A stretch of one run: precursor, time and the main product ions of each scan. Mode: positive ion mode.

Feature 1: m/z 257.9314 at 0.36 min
[80.9058, 11] | [81.9267, 6] | [97.0878, 11] | [112.9596, 23] | [136.9645, 26] | [141.0224, 27] | [142.1416, 10] | [152.0045, 24] | [165.9807, 14] | [169.0027, 16]
[183.0925, 5] | [195.1400, 10] | [196.9582, 27] | [199.0604, 20] | [212.0133, 13] | [213.0274, 35] | [216.1169, 19] | [216.9157, 45] | [223.1395, 58] | [230.1305, 10]
[233.1584, 27] | [234.2697, 41] | [239.2887, 69] | [240.1175, 52] | [241.1776, 100]

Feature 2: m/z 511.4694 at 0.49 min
[111.0576, 7] | [128.8815, 21] | [183.2045, 5] | [199.1348, 4] | [214.1603, 6] | [257.0354, 7] | [293.1483, 7] | [311.2771, 100] | [322.3674, 6] | [324.1630, 6]
[326.9250, 7] | [329.2738, 30] | [330.0364, 6] | [331.3738, 8] | [370.9028, 7] | [398.3826, 6] | [405.0465, 4] | [426.9608, 19] | [429.0505, 15] | [429.7573, 4]
[448.7769, 16] | [451.5119, 8] | [453.9599, 7] | [457.8351, 7] | [466.3652, 11] | [467.3709, 23] | [468.3991, 7] | [469.0561, 5] | [475.9866, 7] | [480.9040, 10]
[484.6642, 4] | [490.0135, 7] | [493.2478, 15] | [494.1350, 28] | [495.1887, 6] | [503.3914, 9]

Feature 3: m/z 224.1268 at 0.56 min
[81.0432, 10] | [94.1126, 10] | [109.1378, 11] | [126.1138, 9] | [137.0590, 20] | [147.0219, 13] | [155.1746, 17] | [162.0719, 25] | [164.0188, 34] | [164.9118, 47]
[165.9554, 25] | [179.9099, 11] | [183.0913, 9] | [183.9686, 7] | [189.1880, 14] | [196.1551, 17] | [206.1812, 100] | [207.1407, 35] | [208.1227, 9]

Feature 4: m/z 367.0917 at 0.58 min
[99.0579, 3] | [111.0660, 3] | [147.0450, 3] | [207.0815, 4] | [227.1076, 6] | [237.1987, 5] | [249.0764, 3] | [251.2216, 2] | [270.1128, 3] | [279.2939, 3]
[284.9560, 4] | [297.2941, 3] | [307.2108, 2] | [308.1317, 2] | [309.0795, 100] | [309.9890, 3] | [311.3473, 3] | [319.0063, 6] | [323.0922, 8] | [323.8743, 4]
[325.8358, 2] | [327.0390, 4] | [331.2189, 8] | [339.2772, 5] | [340.1010, 22] | [340.9540, 2] | [349.0073, 27] | [349.9674, 12]

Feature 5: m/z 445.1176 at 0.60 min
[128.8909, 2] | [223.0510, 4] | [242.2922, 2] | [285.0074, 5] | [313.3630, 2] | [329.1128, 3] | [341.1140, 5] | [347.1461, 5] | [348.9529, 4] | [360.0820, 3]
[360.8968, 3] | [362.9266, 5] | [371.9967, 2] | [384.8648, 9] | [387.0391, 7] | [389.4797, 3] | [396.9217, 2] | [400.9163, 6] | [401.9709, 3] | [403.1134, 4]
[426.9718, 26] | [428.0737, 12] | [429.1259, 100] | [437.2153, 5]

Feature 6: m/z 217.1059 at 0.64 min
[89.1187, 3] | [110.9074, 22] | [122.9315, 3] | [124.9538, 5] | [128.9436, 6] | [143.0903, 9] | [146.1076, 2] | [154.9648, 49] | [156.0475, 3] | [157.0729, 16]
[158.0892, 8] | [161.1958, 5] | [173.1221, 73] | [174.1140, 3] | [175.0189, 12] | [175.8658, 39] | [193.9099, 5] | [199.0255, 100] | [200.1481, 12]

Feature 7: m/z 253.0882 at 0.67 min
[59.0203, 7] | [64.0036, 4] | [71.0215, 3] | [72.0268, 3] | [97.0885, 4] | [110.9800, 3] | [120.9998, 4] | [123.1171, 6] | [125.0268, 3] | [128.8828, 3]
[132.9163, 3] | [134.9916, 5] | [137.1258, 6] | [139.1246, 5] | [143.0447, 2] | [147.0859, 4] | [151.0231, 2] | [161.0656, 5] | [169.2015, 12] | [175.1789, 28]
[177.0555, 12] | [183.0298, 3] | [190.1404, 3] | [193.1945, 18] | [193.9850, 6] | [195.0950, 14] | [197.1046, 7] | [199.1990, 3] | [207.2319, 9] | [209.1320, 5]
[211.1844, 18] | [217.1473, 28] | [225.1498, 5] | [235.2267, 100] | [236.2228, 19]

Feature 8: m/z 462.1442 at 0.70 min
[275.1613, 2] | [328.8810, 4] | [341.2466, 4] | [363.9520, 4] | [376.9958, 3] | [378.0527, 6] | [380.9054, 2] | [387.1354, 2] | [391.9612, 2] | [398.9053, 5]
[400.0558, 3] | [401.9607, 3] | [402.8382, 3] | [404.8663, 3] | [418.0706, 12] | [418.9665, 5] | [421.0744, 3] | [427.3099, 3] | [436.8884, 3] | [439.9018, 2]
[445.0363, 100] | [445.7574, 11]

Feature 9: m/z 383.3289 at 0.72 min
[145.1204, 10] | [163.1056, 13] | [175.0336, 17] | [181.0109, 9] | [184.1183, 7] | [193.1157, 8] | [225.1370, 13] | [234.2830, 8] | [239.1072, 12] | [245.2241, 11]
[247.3133, 51] | [267.1973, 18] | [268.1022, 10] | [284.9391, 28] | [287.1054, 7] | [291.2710, 8] | [297.9348, 11] | [298.9159, 17] | [300.9149, 23] | [301.9832, 11]
[303.3232, 9] | [321.1155, 8] | [323.0541, 43] | [325.1234, 18] | [327.2942, 32] | [328.2307, 11] | [329.3464, 12] | [338.7979, 26] | [339.9211, 18] | [340.6515, 17]
[341.3719, 7] | [347.2637, 13] | [356.9467, 9] | [357.8428, 11] | [365.1151, 100] | [366.0178, 35]

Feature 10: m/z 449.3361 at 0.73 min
[86.0452, 15] | [128.9396, 16] | [142.0700, 17] | [221.0375, 18] | [231.0609, 25] | [273.0477, 19] | [290.3084, 21] | [291.2742, 33] | [327.9550, 19] | [338.3086, 15]
[352.3768, 29] | [354.9300, 23] | [364.0811, 30] | [364.8500, 90] | [366.7675, 23] | [367.9467, 15] | [371.1863, 19] | [377.1191, 26] | [382.9742, 16] | [387.1139, 19]
[387.9787, 22] | [388.9798, 17] | [389.8341, 62] | [390.9946, 25] | [405.3952, 42] | [406.1697, 21] | [407.1147, 15] | [409.0175, 28] | [411.1729, 27] | [418.3875, 34]
[422.9274, 45] | [426.9632, 14] | [428.3791, 21] | [430.9855, 100] | [432.1767, 66] | [433.1068, 92]

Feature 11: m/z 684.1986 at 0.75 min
[225.1230, 3] | [341.1344, 13] | [355.1028, 31] | [426.7816, 3] | [429.1201, 100] | [430.2058, 7] | [455.8627, 2] | [457.1655, 3] | [495.4467, 4] | [520.7731, 4]
[523.5020, 5] | [525.0131, 2] | [540.4407, 4] | [563.9990, 5] | [575.2816, 3] | [582.8525, 3] | [596.9838, 6] | [599.0687, 6] | [604.7982, 4] | [621.8797, 7]
[623.7562, 4] | [634.1309, 5] | [639.8817, 8] | [640.8198, 8] | [652.7545, 2] | [657.8965, 5] | [662.3325, 4] | [666.2424, 11] | [667.2659, 3] | [675.9766, 7]

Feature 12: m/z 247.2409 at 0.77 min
[67.0014, 17] | [79.0642, 8] | [85.0273, 13] | [95.0616, 62] | [107.0024, 5] | [107.9447, 15] | [109.1088, 7] | [121.0860, 76] | [123.0578, 15] | [124.1278, 56]
[128.9303, 19] | [135.1386, 73] | [149.0898, 100] | [151.0881, 24] | [170.1600, 8] | [170.9080, 3] | [177.1281, 38] | [179.1252, 11] | [184.9006, 14] | [187.2413, 12]
[191.2259, 81] | [202.1895, 14] | [202.9471, 39] | [204.1317, 13] | [205.1591, 62] | [206.1335, 11] | [207.1550, 22] | [220.0755, 23] | [229.1568, 53] | [230.0306, 17]

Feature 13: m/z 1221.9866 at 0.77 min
[1019.5281, 14] | [1136.7346, 92] | [1159.6180, 21] | [1160.7157, 31] | [1212.5048, 100]

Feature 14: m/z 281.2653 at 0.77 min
[83.1151, 3] | [86.0819, 3] | [93.0227, 3] | [99.1316, 3] | [105.0055, 3] | [109.0918, 5] | [110.9985, 4] | [114.1367, 5] | [123.1169, 3] | [125.1217, 6]
[135.0575, 6] | [137.0386, 3] | [142.0749, 5] | [149.1697, 6] | [150.0297, 5] | [151.0251, 4] | [156.1124, 7] | [163.0939, 5] | [171.1276, 5] | [180.1433, 4]
[183.1508, 4] | [184.1862, 4] | [190.2445, 4] | [198.1841, 5] | [206.1974, 4] | [207.1040, 8] | [210.1330, 6] | [211.2111, 5] | [236.8823, 5] | [240.0549, 6]
[245.2181, 15] | [246.2726, 36] | [247.2927, 46] | [263.2052, 46] | [264.2328, 100] | [265.2229, 78]

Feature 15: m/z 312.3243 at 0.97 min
[87.0234, 6] | [98.0758, 4] | [113.9765, 9] | [123.0006, 13] | [123.9225, 5] | [154.0886, 12] | [157.8797, 8] | [168.2190, 4] | [173.1384, 7] | [176.8734, 6]
[181.1178, 13] | [187.1922, 5] | [189.1852, 13] | [191.0362, 9] | [210.9560, 9] | [214.1282, 16] | [224.1006, 11] | [225.1528, 4] | [226.9078, 18] | [241.1225, 8]
[243.2451, 10] | [253.1399, 41] | [266.1570, 20] | [270.0750, 13] | [270.9299, 23] | [271.9056, 4] | [276.2726, 10] | [277.2927, 23] | [284.2711, 30] | [285.2192, 8]
[294.1989, 77] | [295.0380, 100] | [295.9620, 16] | [303.3044, 14]

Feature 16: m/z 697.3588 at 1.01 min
[158.0028, 9] | [214.9989, 5] | [323.3253, 100] | [340.0476, 23] | [341.2433, 15] | [348.9026, 9] | [406.4919, 48] | [410.1589, 8] | [415.1837, 24] | [451.2336, 16]
[473.3896, 11] | [512.4722, 12] | [518.1920, 14] | [531.1790, 5] | [550.7007, 13] | [556.2000, 21] | [557.0646, 22] | [564.9531, 11] | [585.4381, 5] | [597.7299, 13]
[609.1136, 28] | [613.0216, 21] | [623.5815, 22] | [634.7739, 32] | [635.7215, 20] | [637.1552, 79] | [651.4537, 13] | [652.4175, 34] | [653.0993, 35] | [654.3549, 20]
[656.9339, 50] | [661.1882, 7] | [677.9357, 5] | [679.0732, 88] | [679.8348, 50] | [680.5146, 51]

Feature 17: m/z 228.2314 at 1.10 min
[85.9994, 7] | [88.0844, 16] | [100.1370, 9] | [111.1189, 10] | [116.0615, 24] | [126.1456, 8] | [128.8972, 7] | [150.0305, 11] | [158.1785, 4] | [164.8851, 12]
[168.1512, 5] | [169.1867, 15] | [175.1656, 12] | [184.2296, 10] | [186.1751, 3] | [187.0978, 5] | [192.1758, 27] | [210.0556, 69] | [211.1877, 100]

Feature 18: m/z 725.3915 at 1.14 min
[235.1363, 51] | [333.3378, 39] | [340.0086, 54] | [351.3557, 30] | [364.3409, 19] | [464.9583, 36] | [563.9102, 12] | [575.9551, 15] | [582.6431, 13] | [587.1259, 15]
[605.9971, 19] | [607.8239, 21] | [615.2745, 18] | [616.8389, 14] | [620.5866, 29] | [628.0546, 14] | [638.4227, 15] | [640.8981, 23] | [644.3736, 19] | [663.0306, 38]
[664.9635, 49] | [666.2366, 21] | [667.0410, 14] | [680.8113, 32] | [681.8895, 48] | [682.5169, 18] | [686.9985, 16] | [690.2590, 20] | [693.9829, 38] | [699.0357, 40]
[700.1778, 24] | [703.5436, 12] | [706.9992, 100] | [707.7185, 100] | [711.5973, 14] | [713.1041, 51]

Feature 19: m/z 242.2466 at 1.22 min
[70.9957, 9] | [83.0782, 8] | [86.1221, 7] | [88.1049, 5] | [105.0070, 6] | [121.0441, 9] | [124.0408, 8] | [127.0999, 8] | [128.0481, 28] | [144.9513, 8]
[151.1895, 14] | [152.9224, 9] | [162.9317, 19] | [169.0225, 9] | [170.0654, 8] | [178.1952, 7] | [183.1881, 5] | [184.0942, 13] | [192.0797, 11] | [196.1493, 8]
[198.1164, 24] | [198.9584, 19] | [200.9915, 26] | [202.0504, 6] | [207.2471, 14] | [212.0495, 13] | [214.2023, 7] | [218.9269, 8] | [224.2563, 85] | [225.1891, 100]

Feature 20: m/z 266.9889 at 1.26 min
[61.0135, 3] | [109.0361, 3] | [121.0796, 4] | [123.1288, 7] | [128.1516, 2] | [136.1357, 4] | [137.1371, 8] | [138.1600, 5] | [139.0921, 4] | [147.1372, 4]
[150.0945, 6] | [151.0458, 5] | [152.1823, 7] | [165.0005, 8] | [166.8662, 4] | [168.1466, 5] | [169.0701, 11] | [171.1110, 3] | [180.0197, 2] | [181.1990, 9]
[184.9857, 3] | [191.1648, 3] | [197.0900, 3] | [198.0319, 6] | [203.1911, 3] | [206.1059, 3] | [207.1236, 5] | [208.1757, 4] | [209.1673, 8] | [224.1172, 4]
[231.2513, 14] | [235.1914, 3] | [239.2451, 5] | [248.2744, 35] | [249.1530, 100] | [250.2310, 17]

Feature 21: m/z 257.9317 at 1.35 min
[74.0895, 16] | [100.1260, 12] | [131.1683, 6] | [141.0280, 10] | [150.1077, 10] | [165.2053, 32] | [166.1831, 11] | [179.0481, 31] | [183.1981, 9] | [184.0226, 10]
[197.0263, 10] | [215.1364, 11] | [216.8885, 16] | [222.1261, 12] | [223.1897, 8] | [228.0412, 12] | [237.1940, 26] | [237.9305, 11] | [239.1256, 49] | [240.0087, 42]
[241.0717, 100]

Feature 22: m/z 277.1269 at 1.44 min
[109.1139, 19] | [122.9728, 15] | [135.0464, 10] | [137.0963, 3] | [146.0031, 3] | [151.0913, 5] | [157.0919, 10] | [159.1723, 10] | [175.0904, 4] | [179.1719, 12]
[181.2069, 7] | [193.1425, 19] | [194.2049, 8] | [196.9231, 5] | [202.0448, 17] | [203.0684, 42] | [219.0652, 15] | [231.1122, 36] | [232.9799, 9] | [233.9990, 11]
[234.8123, 4] | [235.8841, 19] | [241.2900, 10] | [254.8705, 9] | [259.1038, 100] | [260.1976, 13]

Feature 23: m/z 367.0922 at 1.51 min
[124.9985, 4] | [135.0503, 2] | [136.9070, 3] | [169.0025, 2] | [203.2589, 3] | [209.2499, 3] | [213.1018, 3] | [217.0887, 2] | [226.8382, 12] | [233.0091, 4]
[234.2001, 2] | [253.1068, 2] | [279.1528, 4] | [281.8629, 3] | [291.0958, 7] | [301.3292, 4] | [307.0266, 11] | [307.6840, 2] | [309.0110, 100] | [321.3780, 5]
[323.0002, 5] | [324.1259, 2] | [325.2271, 4] | [331.2505, 9] | [339.1084, 6] | [340.1677, 30] | [347.0066, 2] | [348.7000, 15] | [349.3542, 22] | [350.0908, 8]

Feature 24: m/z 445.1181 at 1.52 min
[325.1938, 2] | [341.1130, 3] | [342.8798, 4] | [359.2053, 3] | [361.0814, 3] | [362.7046, 5] | [382.3014, 3] | [385.2118, 7] | [386.0459, 4] | [387.0135, 2]
[389.4486, 2] | [401.2500, 8] | [401.9641, 2] | [418.4243, 3] | [427.0367, 17] | [428.0529, 13] | [429.1428, 100] | [436.8881, 4]

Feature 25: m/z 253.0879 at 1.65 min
[59.0503, 3] | [83.0452, 6] | [97.0853, 4] | [111.1323, 6] | [117.0308, 2] | [123.1410, 3] | [128.9787, 6] | [133.0938, 2] | [135.0719, 3] | [139.1308, 3]
[140.0125, 2] | [174.9761, 10] | [177.0580, 4] | [178.9289, 2] | [181.0776, 11] | [193.1089, 20] | [194.0619, 9] | [195.0460, 19] | [196.1882, 5] | [197.1974, 16]
[199.1215, 5] | [207.2280, 18] | [208.9072, 4] | [211.0379, 21] | [217.1429, 29] | [224.0439, 4] | [225.2136, 10] | [235.1219, 100] | [236.2311, 17]

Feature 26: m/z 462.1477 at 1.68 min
[142.0966, 4] | [179.0016, 3] | [289.2089, 3] | [290.1891, 2] | [304.1585, 4] | [307.1482, 3] | [377.0333, 3] | [377.9947, 3] | [380.1753, 3] | [401.8919, 2]
[403.0738, 4] | [404.9780, 7] | [409.3059, 2] | [417.9948, 3] | [418.9710, 6] | [420.9130, 11] | [421.8469, 2] | [435.1787, 3] | [435.8733, 3] | [436.9111, 9]
[443.9083, 16] | [445.0987, 100] | [445.7078, 8] | [462.1546, 4]

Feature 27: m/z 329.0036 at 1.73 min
[137.0939, 2] | [156.0970, 3] | [175.0084, 13] | [178.1773, 4] | [197.0525, 3] | [209.0790, 13] | [217.1161, 3] | [231.1737, 2] | [241.1577, 5] | [250.8706, 35]
[252.9887, 100] | [254.2584, 4] | [255.2586, 4] | [257.1562, 5] | [266.9110, 3] | [269.1107, 10] | [285.0798, 2] | [289.1757, 2] | [303.0963, 3] | [310.9840, 20]

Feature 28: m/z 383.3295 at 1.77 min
[95.0394, 6] | [108.9218, 8] | [119.1199, 5] | [123.0987, 10] | [128.8743, 19] | [145.0456, 6] | [159.1588, 6] | [163.0800, 6] | [165.0838, 7] | [239.2677, 19]
[245.0130, 7] | [247.2883, 11] | [251.1358, 5] | [264.8944, 12] | [270.2690, 13] | [293.2804, 7] | [295.2638, 6] | [297.9799, 13] | [299.7461, 5] | [301.1725, 11]
[312.0866, 9] | [322.9333, 69] | [323.8412, 9] | [325.1790, 20] | [326.0973, 9] | [327.2266, 24] | [335.2434, 18] | [337.0152, 6] | [339.8118, 16] | [341.0877, 27]
[357.0220, 9] | [358.1717, 13] | [363.1446, 9] | [365.0826, 100] | [366.1153, 69] | [367.2502, 8]

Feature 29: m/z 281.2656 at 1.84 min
[95.0926, 7] | [114.1348, 4] | [123.0934, 3] | [129.0225, 5] | [135.1132, 7] | [142.1636, 4] | [149.1674, 4] | [152.1227, 5] | [153.1897, 8] | [163.0411, 5]
[165.1617, 5] | [166.1389, 5] | [167.1139, 3] | [168.0724, 3] | [176.1133, 3] | [184.1536, 5] | [185.1836, 8] | [195.1461, 3] | [196.1839, 4] | [198.1711, 5]
[199.0228, 3] | [205.2006, 4] | [205.9633, 3] | [207.2356, 7] | [210.1566, 7] | [221.1317, 7] | [222.8577, 7] | [226.1972, 10] | [235.0810, 4] | [236.1811, 5]
[239.9815, 5] | [241.0092, 5] | [263.2419, 42] | [264.2432, 100] | [265.2397, 69] | [265.8590, 6]

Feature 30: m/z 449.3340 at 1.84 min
[99.1386, 11] | [237.9523, 4] | [288.2701, 7] | [289.2537, 7] | [290.3290, 40] | [291.2714, 36] | [299.0238, 6] | [309.8981, 31] | [327.3983, 10] | [349.3162, 5]
[351.3376, 16] | [362.8190, 13] | [364.9666, 9] | [366.8932, 12] | [378.3511, 4] | [386.2494, 8] | [387.0221, 5] | [389.0308, 25] | [390.0755, 14] | [390.7674, 13]
[392.1187, 8] | [393.3129, 17] | [402.9632, 5] | [404.9875, 42] | [405.8964, 16] | [407.1276, 5] | [409.0261, 12] | [413.0378, 5] | [422.3749, 6] | [423.0634, 19]
[423.9323, 11] | [425.9091, 5] | [431.1228, 100] | [432.0324, 31] | [433.2556, 28] | [438.7324, 19]

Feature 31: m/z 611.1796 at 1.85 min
[157.0220, 9] | [272.7861, 4] | [280.9132, 4] | [282.0462, 9] | [286.2618, 7] | [337.1785, 6] | [354.9942, 99] | [356.0096, 100] | [371.0916, 5] | [372.0681, 12]
[394.7350, 5] | [426.1940, 8] | [434.6671, 5] | [450.7502, 6] | [471.7298, 12] | [496.9712, 4] | [507.8843, 6] | [510.8397, 8] | [514.0094, 9] | [520.2574, 3]
[525.9820, 5] | [526.7898, 15] | [530.3760, 4] | [540.6924, 21] | [548.4608, 14] | [551.9647, 9] | [554.2271, 4] | [555.4184, 7] | [567.0198, 34] | [571.4991, 5]
[581.2578, 4] | [583.6702, 4] | [584.8714, 7] | [588.6801, 6] | [592.9409, 51] | [593.9225, 22]

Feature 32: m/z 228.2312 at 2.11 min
[102.0738, 8] | [128.0849, 36] | [158.1684, 11] | [164.9454, 4] | [167.0162, 10] | [168.0504, 37] | [169.1645, 21] | [170.0638, 21] | [175.1226, 17] | [184.0003, 9]
[193.1982, 7] | [201.0705, 7] | [210.2551, 100] | [211.1600, 85]

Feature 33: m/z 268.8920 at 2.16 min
[95.0943, 7] | [111.0021, 3] | [121.0687, 2] | [123.1016, 2] | [127.1043, 3] | [134.0288, 3] | [137.0345, 4] | [138.0342, 3] | [142.1732, 2] | [151.1502, 2]
[155.1491, 3] | [163.1402, 5] | [169.1790, 3] | [205.2465, 4] | [225.1646, 4] | [233.2412, 30] | [237.2018, 4] | [251.1990, 100] | [252.3029, 12]

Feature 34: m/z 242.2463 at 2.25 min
[74.0864, 10] | [99.1041, 6] | [135.1336, 10] | [154.0479, 10] | [163.0588, 17] | [168.8537, 6] | [181.9315, 12] | [182.9919, 20] | [186.1861, 3] | [189.2299, 8]
[196.1656, 8] | [197.8355, 35] | [199.0899, 7] | [199.9025, 34] | [201.0339, 14] | [201.9650, 14] | [206.9176, 14] | [210.1410, 8] | [214.1339, 36] | [215.9749, 4]
[216.8518, 3] | [218.0748, 5] | [223.9639, 100] | [225.1010, 71]

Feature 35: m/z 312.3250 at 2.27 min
[105.1101, 5] | [125.1508, 12] | [155.0004, 4] | [165.1096, 6] | [167.0151, 3] | [175.1664, 6] | [180.0307, 3] | [197.1857, 7] | [207.0975, 16] | [215.0107, 3]
[224.2044, 11] | [226.9760, 9] | [234.1813, 6] | [243.1084, 8] | [249.2067, 15] | [250.0686, 15] | [252.1872, 24] | [253.2030, 27] | [254.2887, 7] | [255.2180, 10]
[267.1743, 8] | [268.0106, 21] | [269.2107, 31] | [270.2066, 17] | [271.0827, 28] | [276.2314, 8] | [277.2105, 19] | [284.3097, 24] | [294.1316, 72] | [295.2740, 100]

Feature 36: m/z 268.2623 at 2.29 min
[69.9511, 5] | [109.0792, 2] | [111.1437, 7] | [124.9707, 3] | [128.1721, 3] | [128.9010, 5] | [135.0723, 3] | [139.1427, 4] | [141.0824, 2] | [149.1383, 5]
[153.0874, 5] | [154.0525, 2] | [156.0366, 6] | [163.1127, 3] | [167.1159, 7] | [170.1827, 7] | [175.1681, 3] | [184.1483, 7] | [209.1831, 7] | [210.2450, 6]
[211.1120, 2] | [212.2201, 6] | [223.0620, 7] | [226.0719, 4] | [232.1715, 11] | [233.2050, 76] | [241.7827, 3] | [250.2112, 41] | [251.1542, 100]

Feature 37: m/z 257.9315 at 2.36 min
[81.0271, 5] | [85.1125, 7] | [123.0035, 5] | [127.0800, 3] | [159.0236, 3] | [175.1718, 5] | [183.0547, 17] | [196.1740, 10] | [196.8949, 16] | [205.0150, 9]
[211.0396, 11] | [216.9637, 23] | [235.0262, 17] | [240.1984, 54] | [241.1903, 100]

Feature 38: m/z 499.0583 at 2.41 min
[227.0709, 17] | [247.0526, 3] | [279.1006, 13] | [282.1326, 30] | [297.2184, 10] | [319.3368, 13] | [355.3389, 10] | [359.4139, 4] | [365.1357, 4] | [366.0255, 33]
[381.2240, 16] | [396.8437, 8] | [413.7878, 20] | [414.9108, 8] | [416.9621, 39] | [418.8069, 11] | [424.0708, 8] | [425.2569, 2] | [427.1551, 11] | [432.0661, 9]
[436.7263, 4] | [438.8846, 44] | [439.9482, 10] | [441.2823, 3] | [443.2856, 3] | [450.7816, 10] | [454.9585, 65] | [457.9032, 2] | [463.1330, 17] | [464.2534, 15]
[468.0913, 16] | [472.7300, 14] | [480.8470, 100] | [481.8003, 17] | [482.5402, 17]

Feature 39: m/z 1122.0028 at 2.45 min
[449.9863, 46] | [858.8779, 58] | [887.7643, 60] | [907.6272, 72] | [1031.7960, 76] | [1034.4677, 67] | [1036.6945, 99] | [1063.7244, 30] | [1078.1021, 43] | [1078.8275, 17]
[1104.8236, 100]

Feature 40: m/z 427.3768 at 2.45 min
[110.9779, 9] | [129.0138, 11] | [141.1260, 7] | [164.9234, 4] | [181.0034, 4] | [185.0751, 21] | [203.0830, 6] | [208.0958, 2] | [267.0998, 2] | [268.1201, 3]
[269.1626, 100] | [286.0475, 2] | [287.0926, 27] | [297.1638, 11] | [306.9182, 3] | [315.3325, 15] | [323.2151, 3] | [328.9940, 10] | [343.0837, 6] | [345.0477, 4]
[354.2484, 3] | [363.9099, 3] | [366.9737, 5] | [367.8482, 5] | [382.0595, 2] | [382.9290, 3] | [387.1913, 2] | [391.9352, 3] | [397.0378, 2] | [406.3607, 4]
[409.1564, 17] | [410.0284, 7]

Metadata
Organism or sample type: Homo sapiens
Instrument: LTQ Orbitrap Velos
Study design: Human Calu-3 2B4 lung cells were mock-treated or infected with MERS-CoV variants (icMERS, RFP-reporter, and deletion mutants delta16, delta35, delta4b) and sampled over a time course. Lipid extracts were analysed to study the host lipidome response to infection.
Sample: method: lipidomics, positive mode; time: 18 hours; material: Calu-3 2B4 cells; treatment: mock infection
Dataset: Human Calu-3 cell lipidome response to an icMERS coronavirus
